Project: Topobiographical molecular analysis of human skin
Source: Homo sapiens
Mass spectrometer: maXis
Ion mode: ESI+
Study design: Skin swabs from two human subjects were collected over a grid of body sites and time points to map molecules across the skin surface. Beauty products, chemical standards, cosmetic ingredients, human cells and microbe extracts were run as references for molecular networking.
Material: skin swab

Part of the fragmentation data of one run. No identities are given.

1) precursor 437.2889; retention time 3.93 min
(109.096 73), (123.078 67), (126.069 70), (131.044 76), (149.055 67), (153.055 73), (161.057 95), (169.121 67), (177.025 70), (181.079 82), (183.051 67), (183.096 73), (191.171 63), (195.097 63), (201.051 63), (210.150 70), (229.136 67), (236.110 73), (241.088 79), (245.109 76), (251.040 79), (277.144 70), (303.204 73), (307.248 73), (325.117 70), (339.222 67), (341.155 101), (342.143 82), (348.097 70), (351.693 101), (355.196 89), (399.295 67), (401.232 67), (435.230 377), (435.265 209), (437.287 999)

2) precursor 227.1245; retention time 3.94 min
(93.068 37), (105.031 67), (109.099 52), (110.103 35), (117.091 35), (123.082 37), (125.091 37), (126.024 35), (127.108 57), (137.093 45), (146.058 38), (149.058 204), (165.126 35), (169.117 51), (173.123 35), (174.141 37), (175.109 35), (178.074 35), (182.962 38), (183.135 41), (191.141 52), (197.104 41), (201.045 35), (203.015 35), (207.142 38), (208.107 43), (209.150 41), (211.102 40), (211.133 35), (212.054 37), (214.158 38), (218.119 35), (220.994 41), (225.107 54), (225.148 58), (227.124 999)

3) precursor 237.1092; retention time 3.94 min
(105.032 287), (121.063 78), (124.043 67), (132.965 58), (135.043 87), (135.112 67), (141.051 55), (143.979 64), (153.091 61), (159.110 58), (160.122 55), (163.072 240), (163.108 55), (175.075 64), (189.090 72), (191.061 58), (192.073 75), (193.125 58), (196.050 70), (215.011 58), (217.083 55), (219.162 49), (225.046 64), (226.086 75), (235.128 104), (235.173 61), (237.108 999)

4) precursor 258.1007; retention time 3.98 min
(105.032 466), (106.034 68), (115.006 26), (163.074 999), (164.077 153), (178.999 31), (197.009 39), (211.024 23), (215.022 42), (236.086 64), (239.125 374), (240.130 86), (245.092 21), (258.100 512)

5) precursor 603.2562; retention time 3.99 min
(95.085 32), (134.100 29), (135.114 28), (149.059 35), (163.033 37), (164.078 35), (167.077 33), (180.104 28), (193.116 35), (203.106 32), (215.084 29), (217.101 35), (225.160 32), (231.172 28), (261.110 285), (262.114 90), (285.195 28), (297.108 31), (319.111 33), (331.182 31), (348.197 29), (353.889 35), (361.208 32), (365.134 999), (365.190 99), (365.223 36), (366.138 337), (367.138 74), (385.115 47), (406.851 36), (418.437 36), (445.240 32), (477.042 29), (483.241 32), (525.894 32), (591.391 46)

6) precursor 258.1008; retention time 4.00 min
(105.033 361), (106.035 43), (163.074 999), (164.077 139), (179.001 41), (197.010 33), (215.020 29), (217.080 26), (236.089 54), (239.127 346), (240.130 82), (258.100 387)

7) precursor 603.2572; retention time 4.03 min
(133.059 50), (149.062 60), (149.090 44), (167.102 66), (179.104 46), (198.130 66), (204.073 50), (209.128 46), (224.126 56), (225.020 48), (234.141 46), (245.124 60), (259.095 56), (261.107 213), (285.181 52), (314.183 52), (328.110 46), (337.094 58), (337.127 48), (365.135 999), (366.136 279), (367.140 54), (367.199 68), (407.174 64), (408.115 46), (415.195 46), (425.187 62), (439.011 50), (456.545 48), (457.323 48), (531.334 48), (533.306 58), (548.682 54), (565.348 46), (569.355 48), (601.292 52)

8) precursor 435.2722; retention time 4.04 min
(125.100 73), (133.098 77), (152.988 115), (153.069 84), (156.070 80), (178.998 77), (185.076 87), (194.082 77), (215.125 143), (215.169 91), (223.085 101), (257.162 80), (261.105 91), (267.095 77), (284.135 84), (299.161 80), (305.053 80), (312.058 87), (316.107 80), (317.150 87), (318.675 77), (319.150 112), (320.217 84), (336.122 94), (347.165 87), (377.197 115), (383.208 91), (389.158 87), (398.190 77), (401.219 91), (415.250 91), (417.259 115), (419.203 112), (433.217 168), (433.252 119), (435.269 999)

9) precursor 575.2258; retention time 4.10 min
(93.072 79), (95.042 76), (105.029 82), (105.074 62), (111.038 70), (117.070 64), (177.104 91), (181.108 73), (193.050 70), (203.894 79), (211.076 64), (221.152 82), (223.130 62), (232.137 70), (261.106 527), (262.114 108), (275.155 70), (291.124 64), (327.196 76), (335.179 100), (337.104 999), (337.163 85), (337.222 64), (338.106 290), (339.112 79), (364.219 85), (365.139 111), (407.256 70), (436.262 79), (443.241 73), (455.743 67), (466.299 73), (475.168 64), (519.321 111), (536.972 64), (538.627 76)

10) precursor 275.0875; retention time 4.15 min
(105.068 85), (117.074 74), (125.093 85), (130.055 70), (136.013 81), (139.107 118), (141.091 77), (145.096 81), (147.114 103), (160.125 81), (187.007 74), (217.083 55), (257.187 74), (258.155 74), (259.194 100), (269.068 70), (273.145 103), (275.087 999)

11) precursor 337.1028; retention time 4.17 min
(103.057 38), (115.050 31), (124.081 33), (125.095 31), (148.987 38), (157.013 33), (157.102 35), (161.097 35), (163.072 44), (169.038 40), (170.061 33), (190.084 35), (193.122 41), (198.077 35), (207.137 43), (209.137 36), (218.092 43), (226.071 36), (229.088 33), (230.085 36), (239.114 43), (249.106 43), (260.120 41), (263.161 35), (287.162 40), (293.051 33), (297.060 41), (301.142 33), (314.053 56), (319.264 36), (323.170 33), (327.696 54), (334.199 44), (335.172 40), (335.221 120), (337.103 999)

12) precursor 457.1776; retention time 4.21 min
(98.986 61), (110.072 53), (119.081 61), (127.010 68), (141.016 55), (147.035 53), (159.035 101), (164.079 61), (166.999 58), (175.113 53), (185.012 83), (185.095 61), (191.044 61), (203.016 76), (235.137 66), (237.168 58), (251.935 55), (260.101 55), (261.109 184), (270.070 61), (277.174 55), (277.336 55), (278.161 61), (281.113 63), (323.227 78), (341.078 63), (362.129 63), (390.100 68), (401.200 55), (401.276 66), (407.101 55), (419.279 61), (421.248 81), (421.295 81), (455.212 83), (457.173 999)

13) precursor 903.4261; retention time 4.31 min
(91.055 96), (109.063 89), (143.079 139), (145.086 89), (149.097 160), (152.114 85), (189.115 89), (205.060 89), (209.054 89), (211.111 100), (227.057 171), (228.067 117), (245.069 434), (245.141 103), (246.075 96), (247.142 132), (263.076 192), (279.171 89), (283.084 249), (301.094 359), (311.192 89), (319.096 210), (340.971 96), (387.219 142), (415.167 160), (456.212 100), (471.189 999), (472.193 377), (472.282 96), (483.180 96), (488.276 96), (535.968 92), (656.154 89), (698.832 107), (806.471 92), (903.424 178)

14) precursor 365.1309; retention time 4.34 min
(95.085 19), (107.075 18), (121.024 19), (135.034 19), (137.023 18), (151.113 18), (161.097 17), (164.084 22), (181.076 18), (183.061 25), (185.837 19), (189.123 44), (191.834 19), (197.011 18), (201.076 22), (211.045 19), (219.090 30), (226.130 23), (230.103 20), (231.130 19), (243.094 17), (251.128 18), (260.203 17), (265.091 19), (277.207 18), (285.118 17), (289.137 24), (291.168 20), (309.143 18), (321.086 17), (327.174 24), (329.177 23), (345.192 36), (362.247 19), (363.204 135), (365.134 999)

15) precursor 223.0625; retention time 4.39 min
(91.053 172), (95.046 195), (105.031 343), (115.001 219), (116.012 156), (116.027 172), (116.999 258), (118.996 156), (119.084 164), (125.093 234), (137.009 187), (144.051 203), (147.081 164), (149.132 172), (151.022 187), (164.981 242), (176.980 156), (178.116 195), (181.056 187), (181.974 164), (182.059 156), (184.096 258), (189.018 242), (191.002 429), (193.094 195), (197.008 172), (197.043 164), (202.101 211), (207.030 968), (207.141 187), (208.034 382), (209.120 172), (211.007 273), (214.985 500), (219.086 172), (223.064 999)

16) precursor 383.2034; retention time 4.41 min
(137.098 74), (147.116 93), (152.023 80), (153.092 71), (169.126 84), (170.014 71), (171.099 93), (217.080 74), (221.065 90), (225.130 90), (225.151 87), (241.082 71), (244.030 77), (258.081 84), (263.162 77), (269.065 71), (276.125 87), (283.184 87), (285.138 77), (286.210 74), (288.101 132), (289.110 87), (289.177 112), (294.196 84), (301.073 77), (305.205 80), (333.196 71), (347.184 71), (353.119 71), (357.222 87), (363.171 71), (367.212 74), (377.176 71), (381.190 87), (381.257 109), (383.201 999)

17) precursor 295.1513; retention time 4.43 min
(93.072 34), (95.045 32), (107.084 32), (123.039 47), (127.119 35), (133.062 56), (145.117 37), (160.115 37), (163.072 34), (163.112 54), (165.120 48), (176.147 37), (177.122 41), (181.122 34), (183.106 47), (189.169 40), (193.118 50), (197.018 37), (203.148 32), (205.077 35), (207.112 32), (208.080 32), (209.111 56), (209.151 54), (223.127 40), (226.089 38), (243.170 43), (261.185 63), (268.188 34), (275.049 38), (277.137 34), (277.213 81), (279.004 37), (293.172 37), (293.207 106), (295.150 999)

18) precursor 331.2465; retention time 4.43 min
(99.081 57), (105.033 375), (109.101 130), (113.095 89), (116.067 64), (121.105 69), (125.093 55), (127.091 64), (139.109 142), (149.059 999), (150.061 80), (155.108 121), (157.120 53), (169.157 57), (177.087 123), (177.126 57), (179.113 55), (185.120 80), (189.104 53), (193.122 57), (194.129 57), (195.137 62), (225.175 55), (235.088 57), (236.089 57), (241.088 62), (256.086 57), (275.199 135), (277.216 146), (281.213 59), (283.157 69), (293.211 176), (294.209 123), (295.224 430), (311.216 87), (313.278 71)

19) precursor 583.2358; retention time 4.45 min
(105.067 81), (127.113 57), (128.061 64), (129.069 79), (133.098 70), (134.088 53), (143.084 142), (144.077 51), (146.085 51), (157.083 62), (167.105 55), (171.112 57), (193.114 72), (201.122 70), (212.129 62), (219.140 51), (261.110 70), (264.241 53), (282.171 62), (283.027 53), (298.168 66), (365.110 85), (399.899 57), (465.722 53), (497.164 62), (498.168 62), (519.327 57), (523.211 91), (526.214 57), (549.300 60), (563.343 60), (572.538 53), (580.342 87), (581.305 108), (581.349 138), (583.235 999)

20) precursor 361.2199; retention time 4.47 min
(99.043 33), (105.032 280), (106.036 58), (119.085 33), (136.080 28), (137.093 32), (143.107 161), (149.018 30), (153.089 39), (163.074 999), (164.078 125), (167.072 29), (185.117 30), (186.092 30), (189.126 36), (199.066 28), (199.147 33), (201.108 69), (205.100 36), (217.196 32), (222.142 32), (226.092 30), (232.092 29), (234.098 36), (255.126 32), (268.172 35), (271.150 46), (273.176 30), (285.134 30), (294.172 35), (303.129 32), (307.224 28), (307.262 28), (308.235 29), (359.133 29), (359.246 29)

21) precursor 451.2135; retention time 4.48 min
(95.052 37), (98.972 44), (105.037 44), (107.050 50), (111.080 44), (123.077 42), (139.105 37), (149.096 38), (177.051 45), (191.098 45), (250.151 57), (254.117 38), (261.105 59), (265.127 40), (267.092 40), (270.142 42), (282.171 44), (291.158 64), (293.177 61), (293.933 38), (296.136 42), (309.164 38), (321.176 70), (322.173 40), (323.171 38), (328.085 54), (352.135 42), (366.290 38), (370.150 44), (388.315 49), (415.259 38), (444.212 44), (448.276 42), (449.176 132), (449.249 190), (451.215 999)

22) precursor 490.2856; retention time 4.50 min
(103.019 46), (143.111 46), (145.066 204), (147.045 355), (148.050 62), (149.048 43), (175.109 47), (177.117 43), (189.094 113), (191.070 224), (203.069 43), (221.133 43), (227.126 125), (228.127 59), (235.096 151), (236.103 80), (245.135 47), (246.141 65), (261.110 76), (277.150 73), (279.121 44), (293.166 90), (294.202 40), (299.147 52), (311.212 52), (314.049 88), (323.147 156), (333.687 40), (365.198 999), (366.201 227), (367.196 211), (375.254 53), (469.238 195), (470.246 119), (488.729 40), (490.286 60)

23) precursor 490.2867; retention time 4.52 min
(99.027 102), (103.019 94), (111.036 94), (121.107 102), (123.040 165), (141.057 94), (143.108 102), (146.104 98), (147.044 275), (158.091 106), (175.111 161), (189.092 224), (191.072 165), (215.025 98), (217.092 98), (219.053 98), (223.076 98), (227.126 114), (229.133 106), (235.098 240), (249.145 130), (251.131 94), (261.105 130), (273.166 122), (277.150 256), (295.175 150), (311.179 122), (365.198 999), (366.197 181), (367.209 98), (401.217 126), (452.239 173), (469.246 161), (470.243 271), (473.274 201), (490.283 142)

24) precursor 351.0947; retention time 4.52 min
(105.032 64), (106.038 70), (119.044 67), (123.038 58), (128.985 64), (139.119 67), (158.954 58), (163.069 67), (173.134 61), (177.088 140), (177.149 58), (178.092 58), (192.956 61), (193.081 64), (209.091 67), (247.127 61), (250.152 58), (256.105 67), (257.194 73), (277.213 58), (289.134 55), (305.056 64), (315.171 58), (319.133 64), (331.135 58), (331.222 73), (333.210 147), (349.163 195), (349.199 342), (351.096 999)

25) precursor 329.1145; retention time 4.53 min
(98.986 83), (105.032 591), (109.100 103), (117.093 91), (124.123 95), (125.095 83), (133.105 83), (135.112 95), (149.059 999), (163.117 83), (165.089 111), (173.129 95), (177.091 563), (178.092 226), (179.107 131), (195.141 174), (201.088 83), (205.071 103), (214.091 107), (226.104 87), (227.061 87), (243.084 111), (267.089 87), (272.142 99), (276.063 95), (277.214 87), (286.280 174), (291.193 95), (291.240 83), (293.211 115), (303.298 83), (305.181 95), (314.162 87), (327.079 218), (327.179 87), (327.225 143)

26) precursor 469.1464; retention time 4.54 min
(127.109 12), (149.021 12), (166.125 12), (182.113 12), (209.114 13), (211.169 13), (259.092 22), (259.143 21), (261.110 33), (277.071 17), (279.153 13), (283.127 12), (293.211 13), (295.196 12), (309.164 15), (311.177 13), (311.209 12), (315.125 14), (338.103 13), (349.148 14), (350.107 14), (350.669 17), (399.180 15), (399.251 16), (401.212 12), (432.160 12), (435.281 17), (441.756 16), (451.231 12), (451.711 12), (452.265 15), (453.241 17), (453.342 12), (463.252 15), (467.264 31), (469.145 999)

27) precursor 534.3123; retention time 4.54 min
(103.019 219), (114.105 58), (125.097 100), (133.086 63), (137.056 75), (145.064 89), (147.045 502), (149.044 89), (150.044 58), (189.095 191), (191.073 278), (192.077 105), (233.116 91), (235.097 166), (279.124 128), (281.122 77), (293.168 65), (303.167 63), (323.157 82), (328.139 70), (337.103 79), (359.141 63), (367.175 233), (373.182 70), (373.220 75), (374.235 61), (409.226 999), (410.228 399), (411.224 128), (475.302 63), (497.285 68), (515.301 91), (516.296 103), (517.310 68), (519.331 77), (534.308 334)

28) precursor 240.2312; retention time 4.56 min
(91.053 39), (95.085 34), (105.032 218), (110.106 37), (120.991 37), (123.080 34), (137.095 34), (148.991 35), (162.106 32), (163.074 374), (164.076 84), (171.099 35), (183.172 50), (197.046 35), (219.118 34), (221.224 40), (222.118 37), (224.166 29), (227.112 32), (237.098 32), (238.140 39), (240.231 999)

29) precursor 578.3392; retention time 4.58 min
(99.023 98), (101.092 68), (103.020 172), (119.085 119), (121.101 80), (137.093 74), (147.045 507), (148.047 98), (165.129 86), (189.095 92), (191.073 151), (201.124 139), (232.828 74), (237.095 71), (257.067 71), (261.107 157), (261.146 148), (279.070 86), (279.124 157), (282.081 74), (337.103 394), (338.109 154), (344.165 83), (363.215 222), (365.133 89), (366.138 104), (381.190 110), (403.194 77), (441.218 175), (446.693 77), (453.251 999), (454.250 246), (455.195 71), (480.254 92), (575.318 127), (578.337 525)

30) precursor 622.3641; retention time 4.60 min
(103.022 99), (107.083 103), (124.995 107), (133.070 95), (145.066 95), (147.046 345), (149.045 127), (151.028 119), (165.073 99), (173.095 95), (179.110 103), (181.096 95), (191.073 460), (227.122 151), (227.160 95), (235.095 103), (243.133 107), (277.150 139), (279.128 274), (280.122 103), (285.149 119), (287.169 103), (365.134 135), (383.164 131), (398.179 103), (403.214 131), (455.225 170), (486.292 111), (497.277 999), (498.275 516), (499.283 206), (510.260 99), (607.385 123), (619.329 103), (619.386 115), (622.363 924)

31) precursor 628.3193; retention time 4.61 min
(125.094 278), (167.090 278), (173.160 354), (196.056 316), (207.069 278), (207.135 316), (209.051 303), (223.076 316), (227.123 417), (231.121 278), (263.125 303), (279.206 278), (287.196 291), (290.172 278), (295.202 303), (311.146 316), (312.167 278), (324.182 291), (327.158 278), (333.247 303), (345.210 278), (365.130 278), (375.215 278), (396.194 316), (418.039 278), (430.241 303), (432.735 291), (454.072 316), (491.956 316), (497.204 291), (497.505 329), (499.287 303), (509.304 329), (537.276 303), (577.343 430), (628.320 999)

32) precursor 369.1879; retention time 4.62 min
(93.070 25), (109.067 32), (111.082 31), (115.052 25), (121.028 27), (125.093 28), (143.105 52), (145.100 28), (151.069 29), (153.067 27), (155.102 30), (161.062 29), (167.103 36), (187.097 25), (188.063 31), (192.029 25), (195.102 41), (197.115 25), (201.139 27), (241.103 27), (251.045 149), (255.177 36), (261.064 27), (261.218 27), (274.075 31), (302.164 28), (306.176 29), (349.133 27), (351.242 28), (355.065 28), (358.170 28), (366.132 80), (366.236 29), (367.136 63), (367.202 58), (369.186 999)

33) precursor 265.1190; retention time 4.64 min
(101.060 16), (120.996 7), (123.010 27), (128.081 11), (129.021 35), (134.107 7), (139.010 12), (141.021 20), (147.033 14), (151.000 7), (153.998 8), (159.031 9), (159.075 7), (165.043 14), (166.068 8), (166.999 21), (169.020 7), (185.012 42), (193.064 7), (201.111 16), (202.068 15), (203.022 56), (213.081 8), (221.032 8), (229.089 104), (230.089 13), (239.049 9), (249.149 9), (257.068 49), (259.124 7), (263.119 7), (265.118 999)

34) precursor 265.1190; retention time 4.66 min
(97.063 17), (100.998 15), (101.060 19), (105.031 15), (107.084 26), (111.041 19), (123.011 21), (129.019 28), (141.021 36), (145.102 15), (147.033 42), (153.133 17), (157.020 22), (159.029 37), (166.999 32), (183.083 19), (183.103 32), (185.010 63), (192.079 21), (193.058 17), (201.130 17), (203.021 41), (221.034 17), (223.091 16), (229.089 156), (230.097 17), (231.105 15), (233.098 20), (238.092 17), (247.129 26), (249.140 26), (256.109 17), (257.068 78), (258.073 35), (259.133 17), (265.117 999)

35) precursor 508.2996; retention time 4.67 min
(101.060 56), (111.042 318), (112.047 28), (129.052 62), (201.111 166), (202.109 45), (265.120 31), (273.169 999), (274.172 160), (275.173 27), (291.180 79), (378.262 20), (401.216 884), (402.220 208), (403.223 86), (404.231 25), (419.225 24), (473.273 985), (474.277 202), (475.278 77), (491.283 140), (492.288 57), (505.302 20)

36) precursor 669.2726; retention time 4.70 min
(119.084 105), (131.090 70), (132.084 100), (141.066 95), (141.117 65), (147.011 65), (155.086 65), (166.076 57), (169.098 72), (179.105 70), (195.036 65), (205.085 70), (207.098 62), (223.100 62), (241.076 60), (308.172 72), (313.159 60), (314.215 67), (319.691 67), (337.101 67), (343.114 100), (361.220 62), (365.125 155), (420.005 77), (430.192 90), (445.127 70), (481.198 70), (491.239 80), (500.979 60), (542.325 70), (549.216 67), (586.595 62), (619.279 62), (667.365 72), (667.432 87), (669.273 999)

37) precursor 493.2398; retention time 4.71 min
(120.088 38), (121.103 39), (145.095 34), (148.088 38), (149.098 38), (153.087 32), (158.108 34), (161.094 64), (179.121 31), (213.124 31), (221.112 35), (227.120 39), (227.145 46), (229.082 39), (237.083 32), (239.151 31), (253.123 38), (259.101 35), (273.166 112), (274.168 32), (279.130 34), (305.668 35), (319.144 32), (335.134 32), (340.062 32), (353.136 38), (399.188 34), (401.209 50), (429.140 126), (455.261 60), (456.279 34), (473.266 45), (474.266 38), (491.245 59), (491.288 70), (493.239 999)

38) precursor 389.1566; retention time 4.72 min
(102.057 46), (105.032 132), (133.098 51), (139.044 51), (149.058 58), (161.092 49), (169.064 58), (179.099 51), (197.015 72), (203.012 53), (209.114 70), (211.097 49), (217.081 81), (217.203 51), (219.097 76), (223.079 65), (230.094 63), (239.092 56), (249.150 53), (251.046 127), (267.121 49), (289.116 63), (289.177 56), (289.201 53), (300.111 49), (308.165 58), (309.136 53), (313.180 53), (318.104 56), (319.222 49), (348.142 56), (355.218 51), (369.190 74), (373.189 102), (387.177 83), (389.154 999)

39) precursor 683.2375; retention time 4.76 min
(105.032 73), (123.013 37), (141.020 78), (159.030 39), (160.988 60), (163.072 41), (167.000 65), (177.087 71), (179.000 88), (185.013 110), (197.009 81), (203.021 111), (215.027 46), (239.060 102), (257.067 221), (259.124 36), (275.078 114), (289.034 40), (307.049 41), (345.130 360), (346.137 40), (351.146 49), (361.100 272), (361.196 42), (362.114 58), (363.181 47), (365.134 385), (366.143 105), (368.206 35), (374.732 36), (379.104 335), (380.108 67), (383.101 41), (519.191 35), (681.392 37), (683.235 999)

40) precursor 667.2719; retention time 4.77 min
(91.053 53), (95.048 55), (105.064 75), (107.046 75), (107.091 53), (121.063 55), (122.070 57), (131.086 53), (139.108 53), (149.062 53), (167.066 59), (177.056 53), (184.117 64), (185.128 57), (189.112 57), (191.080 59), (197.129 53), (202.053 53), (210.153 53), (249.144 68), (297.136 53), (345.128 999), (346.133 290), (353.130 55), (365.134 70), (383.223 64), (397.220 70), (447.487 57), (505.730 55), (529.306 55), (532.150 55), (534.621 73), (543.951 57), (628.335 57), (665.331 70), (665.415 77)
